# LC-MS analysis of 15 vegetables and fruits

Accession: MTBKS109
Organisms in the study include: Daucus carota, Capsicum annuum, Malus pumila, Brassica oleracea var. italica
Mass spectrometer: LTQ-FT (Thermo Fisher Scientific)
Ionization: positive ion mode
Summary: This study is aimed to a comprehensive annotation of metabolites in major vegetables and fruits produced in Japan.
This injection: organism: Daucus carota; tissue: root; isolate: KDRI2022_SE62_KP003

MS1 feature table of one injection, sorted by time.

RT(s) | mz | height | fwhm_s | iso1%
5434 | 207.174 | 4.6e4 | 26 | -
5434 | 366.263 | 3.4e4 | 30 | -
5434 | 962.244 | 2.7e4 | 75 | -
5434 | 252.195 | 2.4e4 | 30 | -
5434 | 189.164 | 2.2e4 | 27 | -
5434 | 959.673 | 2.0e4 | 91 | -
5434 | 670.709 | 1.7e4 | 155 | -
5438 | 380.280 | 5.6e4 | 35 | 28
5438 | 615.792 | 1.9e4 | 104 | -
5438 | 258.185 | 1.5e4 | 22 | -
5438 | 517.719 | 9.7e3 | 49 | -
5442 | 487.295 | 9.7e3 | 117 | -
5450 | 407.279 | 6.3e4 | 29 | 29
5450 | 849.573 | 3.8e4 | 19 | -
5450 | 719.560 | 2.2e4 | 29 | 45
5450 | 488.359 | 1.8e4 | 25 | -
5450 | 389.268 | 1.3e4 | 25 | -
5450 | 839.156 | 1.0e4 | 34 | -
5450 | 738.582 | 9.6e3 | 25 | -
5456 | 271.188 | 9.5e3 | 299 | -
5461 | 522.287 | 1.3e4 | 58 | -
5461 | 1104.749 | 9.5e3 | 45 | -
5466 | 444.332 | 1.2e4 | 26 | -
5471 | 1043.703 | 2.4e4 | 25 | 53
5471 | 544.337 | 1.6e4 | 44 | -
5471 | 847.064 | 1.0e4 | 70 | -
5476 | 300.289 | 5.3e4 | 29 | -
5481 | 437.374 | 2.5e4 | 24 | -
5481 | 560.310 | 2.2e4 | 40 | -
5481 | 194.140 | 7.9e3 | 32 | -
5487 | 295.227 | 3.3e4 | 28 | -
5487 | 277.216 | 2.3e4 | 23 | -
5487 | 490.337 | 1.2e4 | 22 | -
5487 | 322.271 | 6.2e3 | 19 | -
5491 | 286.216 | 3.2e4 | 22 | -
5491 | 455.299 | 2.1e4 | 27 | -
5491 | 399.254 | 1.1e4 | 27 | -
5491 | 277.179 | 9.0e3 | 32 | -
5495 | 356.279 | 1.2e4 | 17 | -
5495 | 663.448 | 8.2e3 | 42 | -
5495 | 466.263 | 5.5e3 | 31 | -
5495 | 506.286 | 4.3e3 | 48 | -
5499 | 342.253 | 7.7e3 | 169 | -
5503 | 750.203 | 1.9e4 | 26 | -
5503 | 431.220 | 1.4e4 | 81 | -
5503 | 959.662 | 1.0e4 | 32 | -
5503 | 454.269 | 7.6e3 | 27 | -
5508 | 510.362 | 3.1e4 | 26 | -
5508 | 515.318 | 2.2e4 | 26 | -
5508 | 531.292 | 1.4e4 | 22 | -
5508 | 331.284 | 1.3e4 | 22 | -
5508 | 504.322 | 8.5e3 | 54 | -
5508 | 397.216 | 4.2e3 | 18 | -
5513 | 382.261 | 9.2e3 | 18 | -
5518 | 613.690 | 1.2e4 | 28 | -
5518 | 281.247 | 8.3e3 | 219 | -
5518 | 376.288 | 7.1e3 | 32 | -
5522 | 962.241 | 1.4e4 | 37 | -
5522 | 641.569 | 7.0e3 | 28 | -
5525 | 333.205 | 2.0e4 | 27 | -
5525 | 639.560 | 1.7e4 | 29 | -
5525 | 315.194 | 1.3e4 | 19 | -
5525 | 344.268 | 6.0e3 | 65 | -
5528 | 300.289 | 4.5e4 | 31 | 24
5528 | 455.241 | 3.3e4 | 23 | 37
5528 | 471.214 | 3.2e4 | 23 | 29
5528 | 215.143 | 1.9e4 | 19 | -
5528 | 464.300 | 1.8e4 | 14 | -
5528 | 233.153 | 1.3e4 | 19 | -
5528 | 967.418 | 1.3e4 | 148 | -
5528 | 959.674 | 1.2e4 | 119 | -
5528 | 1120.597 | 1.2e4 | 32 | -
5528 | 615.789 | 9.3e3 | 27 | -
5531 | 614.739 | 2.5e4 | 121 | -
5531 | 478.318 | 2.0e4 | 23 | -
5531 | 337.236 | 1.5e4 | 31 | -
5531 | 359.220 | 1.1e4 | 23 | -
5531 | 263.237 | 7.7e3 | 46 | -
5536 | 389.111 | 1.2e4 | 20 | -
5536 | 427.295 | 9.8e3 | 71 | -
5540 | 460.326 | 3.4e4 | 54 | 25
5545 | 736.525 | 9.6e3 | 57 | -
5545 | 846.073 | 7.5e3 | 36 | -
5545 | 408.280 | 6.3e3 | 22 | -
5549 | 465.281 | 3.5e4 | 40 | -
5549 | 737.574 | 2.3e4 | 36 | 44
5549 | 482.262 | 1.5e4 | 47 | -
5549 | 536.373 | 1.2e4 | 25 | -
5549 | 484.271 | 5.3e3 | 36 | -
5552 | 481.256 | 2.7e4 | 43 | -
5552 | 550.282 | 2.2e4 | 12 | -
5552 | 512.286 | 8.2e3 | 29 | -
5552 | 671.544 | 6.4e3 | 23 | -
5552 | 392.226 | 6.1e3 | 72 | -
5555 | 522.250 | 4.2e4 | 20 | 36
5555 | 505.223 | 2.7e4 | 20 | -
5555 | 536.266 | 2.0e4 | 20 | -
5555 | 613.761 | 1.6e4 | 19 | -
5555 | 962.246 | 1.3e4 | 19 | -
5558 | 357.245 | 5.7e3 | 92 | -
